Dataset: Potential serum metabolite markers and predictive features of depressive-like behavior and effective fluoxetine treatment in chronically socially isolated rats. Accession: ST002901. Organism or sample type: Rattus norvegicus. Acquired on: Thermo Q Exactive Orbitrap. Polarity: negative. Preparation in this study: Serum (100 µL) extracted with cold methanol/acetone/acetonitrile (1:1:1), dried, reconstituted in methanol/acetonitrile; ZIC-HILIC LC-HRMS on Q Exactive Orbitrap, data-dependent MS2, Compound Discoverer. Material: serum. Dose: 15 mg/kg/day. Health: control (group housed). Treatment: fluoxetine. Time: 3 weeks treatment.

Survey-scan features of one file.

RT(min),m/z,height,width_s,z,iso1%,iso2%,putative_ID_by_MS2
9.63,289.0692,7.5e5,9,-,-,-,
9.63,165.0414,6.5e5,19,-,-,-,
9.63,217.0161,6.3e5,13,-,-,-,
9.68,165.0348,1.3e6,9,-,-,-,
9.68,215.0475,9.5e5,26,-,-,-,
9.68,131.0362,7.4e5,19,-,-,-,
9.68,80.9752,7.3e5,22,-,-,-,
9.68,92.9287,6.3e5,48,-,-,-,
9.74,192.0806,1.7e6,10,-,-,-,
9.79,89.0250,4.6e7,22,-,-,-,
9.79,245.0434,3.3e6,13,1,8,32,
9.79,70.9461,2.6e6,10,-,-,-,
9.79,91.0043,1.4e6,29,-,-,-,
9.84,87.9732,1.8e6,13,-,-,-,
9.95,178.0648,3.3e6,13,-,-,-,
9.95,123.9505,1.0e6,22,-,-,-,
9.95,328.4841,8.0e5,19,-,-,-,
9.95,330.4813,8.0e5,16,-,-,-,
9.95,354.9858,7.5e5,19,-,-,-,
9.95,329.4827,7.5e5,19,-,-,-,
10.00,70.9461,5.0e6,16,-,-,-,
10.00,140.9771,4.6e6,22,-,-,-,
10.00,142.9740,4.5e6,22,-,-,-,
10.00,195.9768,4.3e6,22,-,-,-,
10.00,72.9432,3.8e6,16,-,-,-,
10.00,193.9797,3.6e6,22,-,-,-,
10.00,89.9703,2.1e6,19,-,-,-,
10.00,197.9738,2.1e6,22,-,-,-,
10.00,144.9711,1.4e6,22,-,-,-,
10.00,82.9723,1.4e6,19,-,-,-,
10.00,125.9476,9.7e5,19,-,-,-,
10.00,82.9545,9.1e5,16,-,-,-,
10.00,74.9403,7.1e5,16,-,-,-,
10.00,246.9824,6.6e5,29,-,-,-,
10.00,355.9842,6.0e5,16,-,-,-,
10.00,108.9211,5.7e5,16,-,-,-,
10.06,160.8432,1.0e8,13,-,-,-,
10.06,162.8402,9.7e7,16,1,3,32,
10.06,197.8087,5.0e7,13,1,2,48,
10.06,134.8959,4.7e7,10,-,-,-,
10.06,195.8117,4.0e7,13,1,2,-,
10.06,136.8928,1.5e7,10,-,-,-,
10.06,152.0494,1.1e7,13,1,5,-,
10.06,153.8697,7.2e6,10,-,-,-,
10.06,158.8477,6.4e6,16,-,-,-,
10.06,201.8028,5.3e6,13,-,-,-,
10.06,135.8959,4.7e6,10,-,-,-,
10.06,155.8667,4.3e6,10,-,-,-,
10.06,166.8339,3.1e6,16,-,-,-,
10.06,80.9752,2.8e6,22,-,-,-,
10.06,161.8435,2.4e6,16,-,-,-,
10.06,193.8162,2.2e6,13,-,-,-,
10.06,180.0674,1.7e6,13,-,-,-,
10.06,137.8930,1.7e6,10,-,-,-,
10.06,174.8404,1.5e6,10,-,-,-,
10.06,172.8432,1.5e6,10,-,-,-,
10.06,61.9882,1.2e6,26,-,-,-,
10.06,116.9298,1.2e6,13,-,-,-,
10.06,128.0366,9.9e5,19,-,-,-,
10.06,117.0207,7.8e5,26,-,-,-,
10.06,197.0228,6.8e5,22,-,-,-,
10.11,215.0335,5.5e8,13,1,7,34,
10.11,395.0960,3.8e6,10,-,-,-,
10.11,332.1117,1.5e6,13,-,-,-,
10.11,217.0194,1.4e6,13,-,-,-,
10.11,217.0215,1.4e6,13,-,-,-,
10.11,126.9371,1.2e6,26,-,-,-,
10.11,172.0181,1.2e6,13,-,-,-,
10.11,128.9342,9.8e5,22,-,-,-,
10.11,262.0134,6.1e5,19,2,20,-,
10.16,225.0620,1.7e8,10,1,8,2,
10.16,179.0570,1.2e8,13,1,7,1,
10.16,89.0250,7.6e7,13,1,3,1,
10.16,161.0465,1.5e7,10,1,5,-,
10.16,113.0258,1.4e7,13,1,5,-,
10.16,71.0139,1.4e7,10,1,3,-,
10.16,119.0362,1.3e7,13,1,4,-,
10.16,101.0254,9.0e6,13,-,-,-,
10.16,143.0360,7.3e6,10,1,7,-,
10.16,269.0877,4.4e6,10,-,-,-,C9H17O9-
10.16,87.0093,3.9e6,13,1,4,4,
10.16,85.0299,1.5e6,10,-,-,-,
10.16,162.0782,8.5e5,13,-,-,-,
10.16,92.0351,7.2e5,13,-,-,-,
10.16,125.0256,5.9e5,19,-,-,-,
10.22,149.0465,2.4e6,19,1,5,-,
10.22,275.0538,1.1e6,13,-,-,-,
10.22,231.9318,9.3e5,19,-,-,-,
10.22,177.0412,7.8e5,43,-,-,-,
10.22,223.0463,7.3e5,39,-,-,-,
10.27,89.0250,7.2e7,36,1,3,1,
10.27,135.0311,2.3e7,13,1,4,1,
10.27,133.0154,2.8e6,13,-,-,-,
10.27,75.0089,1.4e6,23,1,2,-,
10.27,114.0573,9.6e5,13,-,-,-,
10.27,147.0310,7.6e5,16,-,-,-,C5H7O5-
10.27,315.0931,6.1e5,16,-,-,-,
10.32,108.9032,1.1e6,16,-,-,-,
10.32,110.9003,6.4e5,16,-,-,-,
10.38,92.0351,8.1e5,36,-,-,-,
10.38,103.0411,6.9e5,130,1,6,-,
10.38,149.9955,6.3e5,59,-,-,-,
10.43,118.9320,2.0e6,30,-,-,-,
10.43,120.9290,5.9e5,27,-,-,-,
10.55,91.0043,2.0e6,49,-,-,-,
10.60,128.9609,1.1e8,20,1,2,8,
10.60,296.8822,1.7e7,17,1,5,20,
10.60,380.8438,1.6e7,17,1,5,28,
10.60,464.8049,1.1e7,13,1,6,33,
10.60,212.9215,8.8e6,17,1,4,14,
10.60,548.7661,8.6e6,13,1,8,42,
10.60,632.7281,5.5e6,13,1,10,53,
10.60,716.6895,3.6e6,13,1,25,62,
10.60,800.6511,2.5e6,13,1,34,73,
10.60,172.9865,1.8e6,23,1,5,6,
10.60,552.7623,7.3e5,13,-,-,-,
10.60,468.8007,6.4e5,17,-,-,-,
10.60,759.6697,6.3e5,13,1,77,-,
10.60,636.7246,6.3e5,13,-,-,-,
10.60,758.6706,5.7e5,13,-,-,-,
10.60,720.6865,5.7e5,13,-,-,-,
10.66,207.0515,1.4e6,157,1,9,-,
10.66,128.9649,5.8e5,20,-,-,-,
10.82,75.0089,8.8e5,30,1,3,-,
10.88,89.0250,4.5e7,75,-,-,-,
10.88,243.9680,1.1e6,13,-,-,-,
10.93,135.0312,6.8e6,19,1,4,1,
10.98,206.1039,6.7e6,13,1,8,-,
10.98,165.0413,1.9e6,16,1,5,1,
10.98,146.0834,1.6e6,13,1,7,-,
10.98,187.1095,1.1e6,13,-,-,-,
10.98,75.0089,9.0e5,23,1,3,-,
10.98,92.0351,7.3e5,81,-,-,-,
11.04,90.0284,1.5e6,49,-,-,-,
11.14,102.9579,1.3e6,39,-,-,-,
11.20,316.9479,6.2e7,42,1,6,2,
11.20,180.9739,4.3e7,46,1,3,-,
11.20,124.0086,3.4e7,13,1,2,4,
11.20,191.9956,7.3e6,13,-,-,-,
11.20,758.8668,5.8e6,39,1,11,-,
11.20,395.9569,4.1e6,13,-,-,-,
11.20,463.9442,4.0e6,13,-,-,-,
11.20,327.9695,3.9e6,13,-,-,-,
11.20,860.8479,3.6e6,39,1,18,4,
11.20,531.9316,3.3e6,13,-,-,-,
11.20,157.0128,2.9e6,52,1,5,-,
11.20,259.9820,2.6e6,13,-,-,-,
11.20,599.9193,2.6e6,13,-,-,-,
11.20,667.9071,2.3e6,13,-,-,-,
11.20,735.8947,2.0e6,13,-,-,-,
11.20,112.9911,1.5e6,52,-,-,-,
11.20,130.0521,9.6e5,13,-,-,-,
11.25,520.9101,3.3e7,39,1,9,4,
11.25,588.8978,3.0e7,39,1,10,3,
11.25,656.8855,2.4e7,39,1,11,3,
11.25,724.8730,1.8e7,39,1,12,-,
11.25,792.8605,1.2e7,39,-,-,-,
11.25,690.8793,6.6e6,39,1,16,-,
11.25,622.8917,4.9e6,39,-,-,-,
11.25,112.9903,1.1e6,52,-,-,-,
11.25,466.9382,1.0e6,39,-,-,-,
11.25,670.9010,6.9e5,39,1,13,-,
11.25,554.9038,6.3e5,36,1,14,-,
11.25,112.9811,5.9e5,39,-,-,-,
11.31,112.9870,2.3e8,52,1,2,1,
11.31,248.9606,6.0e7,42,1,5,2,
11.31,384.9356,4.6e7,42,1,7,3,
11.31,452.9231,4.2e7,39,1,8,3,
11.31,186.0392,1.8e7,13,-,-,-,
11.31,118.0524,1.2e7,13,1,5,-,
11.31,322.0131,5.0e6,13,-,-,-,
11.31,390.0007,4.8e6,13,-,-,-,
11.31,457.9881,4.5e6,13,-,-,-,
11.31,254.0259,4.2e6,13,-,-,-,
11.31,525.9752,3.8e6,13,-,-,-,
11.31,593.9629,3.7e6,13,-,-,-,
11.31,661.9506,3.5e6,10,-,-,-,
11.31,729.9384,2.3e6,13,-,-,-,
11.31,727.4058,1.6e6,10,-,-,-,
11.31,761.3998,1.5e6,10,-,-,-,
11.31,65.4352,1.4e6,26,-,-,-,
11.31,693.4118,1.3e6,10,-,-,-,
11.31,602.9133,9.4e5,39,1,15,-,
11.31,156.0290,9.4e5,10,-,-,-,
11.31,534.9254,8.2e5,46,1,11,-,
11.31,563.9523,7.7e5,16,-,-,-,
11.31,74.0249,7.3e5,10,-,-,-,
11.31,398.9509,7.2e5,42,-,-,-,
11.31,780.3883,7.1e5,13,-,-,-,
11.31,625.4243,6.8e5,10,-,-,-,
11.36,112.9828,1.5e6,49,-,-,-,
11.36,112.9923,6.2e5,52,-,-,-,
11.36,738.8883,5.8e5,36,-,-,-,
11.36,589.3992,5.8e5,36,-,-,-,
11.42,198.0503,6.1e6,13,-,-,-,
11.42,88.0409,2.7e6,13,-,-,-,
11.42,130.0633,2.6e6,13,-,-,-,
11.42,173.0939,2.3e6,13,-,-,-,
11.42,469.9990,2.3e6,13,-,-,-,
11.42,725.3745,1.6e6,36,-,-,-,
